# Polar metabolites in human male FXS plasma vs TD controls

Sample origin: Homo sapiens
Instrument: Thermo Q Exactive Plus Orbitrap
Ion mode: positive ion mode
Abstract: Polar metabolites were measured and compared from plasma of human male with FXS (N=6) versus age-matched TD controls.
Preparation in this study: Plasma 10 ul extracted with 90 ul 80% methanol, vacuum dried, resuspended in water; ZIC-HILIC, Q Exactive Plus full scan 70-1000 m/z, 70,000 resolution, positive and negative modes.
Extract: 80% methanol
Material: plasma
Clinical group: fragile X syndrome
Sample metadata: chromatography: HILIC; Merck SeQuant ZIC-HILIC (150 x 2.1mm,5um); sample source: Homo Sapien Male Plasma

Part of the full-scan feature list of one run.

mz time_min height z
245.226 1.83 4.4e5 -
435.346 1.83 4.3e5 1
95.086 1.83 4.1e5 -
750.542 1.83 4.0e5 -
551.467 1.83 4.0e5 1
87.175 1.83 3.8e5 -
225.185 1.83 3.8e5 -
109.101 1.83 3.8e5 -
253.252 1.83 3.7e5 -
87.398 1.83 3.5e5 -
403.356 1.83 3.5e5 -
549.451 1.83 3.5e5 1
429.372 1.83 3.4e5 -
702.212 1.83 3.2e5 -
81.070 1.83 3.1e5 -
776.231 1.83 3.1e5 1
547.435 1.83 3.0e5 1
850.249 1.83 3.0e5 1
584.488 1.83 3.0e5 -
608.488 1.83 3.0e5 -
189.164 1.83 2.9e5 -
84.283 1.83 2.8e5 -
752.556 1.83 2.6e5 -
724.527 1.83 2.5e5 -
334.295 1.83 2.5e5 -
558.473 1.83 2.5e5 -
179.143 1.83 2.4e5 -
703.213 1.83 2.3e5 -
590.477 1.83 2.3e5 -
431.351 1.83 2.3e5 -
475.378 1.83 2.3e5 -
199.169 1.83 2.3e5 -
680.479 1.83 2.2e5 -
531.441 1.83 2.1e5 -
477.393 1.83 2.1e5 -
603.534 1.83 2.0e5 -
135.117 1.83 1.9e5 -
531.407 1.83 1.9e5 -
540.463 1.83 1.9e5 1
419.351 1.83 1.9e5 -
564.462 1.83 1.8e5 -
571.435 1.83 1.7e5 -
924.267 1.83 1.6e5 -
107.086 1.83 1.6e5 -
555.442 1.83 1.5e5 -
165.127 1.83 1.5e5 -
566.478 1.83 1.4e5 -
563.501 1.83 1.4e5 -
545.491 1.83 1.3e5 -
171.138 1.83 1.2e5 -
147.117 1.83 1.2e5 -
83.086 1.83 1.0e5 -
495.404 1.86 5.3e5 1
295.226 1.86 5.2e5 -
90.066 1.86 4.0e5 -
503.409 1.86 4.0e5 1
505.425 1.86 3.5e5 -
133.101 1.86 3.4e5 -
89.618 1.86 3.2e5 -
87.287 1.86 3.1e5 -
628.194 1.86 2.9e5 -
536.430 1.86 2.7e5 -
538.446 1.86 2.5e5 -
371.101 1.86 2.4e5 -
541.445 1.86 2.4e5 -
567.461 1.86 2.3e5 -
163.148 1.86 2.2e5 -
391.356 1.86 2.1e5 -
629.195 1.86 1.9e5 -
704.211 1.86 1.8e5 -
925.269 1.86 1.5e5 -
445.120 1.86 1.5e5 -
175.148 1.86 1.4e5 -
197.153 1.86 1.3e5 -
529.425 1.86 1.2e5 -
742.537 1.86 1.2e5 -
451.378 1.88 4.1e5 -
830.568 1.88 4.1e5 1
87.511 1.88 3.9e5 -
535.399 1.88 3.7e5 1
501.393 1.88 3.2e5 -
90.177 1.88 2.8e5 -
512.431 1.88 2.0e5 -
556.458 1.88 1.8e5 -
205.158 1.88 1.6e5 -
193.159 1.88 1.5e5 -
539.449 1.88 1.5e5 -
433.331 1.88 1.4e5 -
565.445 1.88 1.4e5 -
417.336 1.88 1.4e5 -
189.112 1.88 1.4e5 -
824.648 1.88 1.3e5 -
514.446 1.88 1.1e5 -
449.362 1.90 5.3e5 1
820.619 1.90 5.2e5 1
754.538 1.90 5.0e5 1
491.372 1.90 4.6e5 1
818.603 1.90 4.5e5 1
768.552 1.90 4.5e5 1
611.184 1.90 4.4e5 1
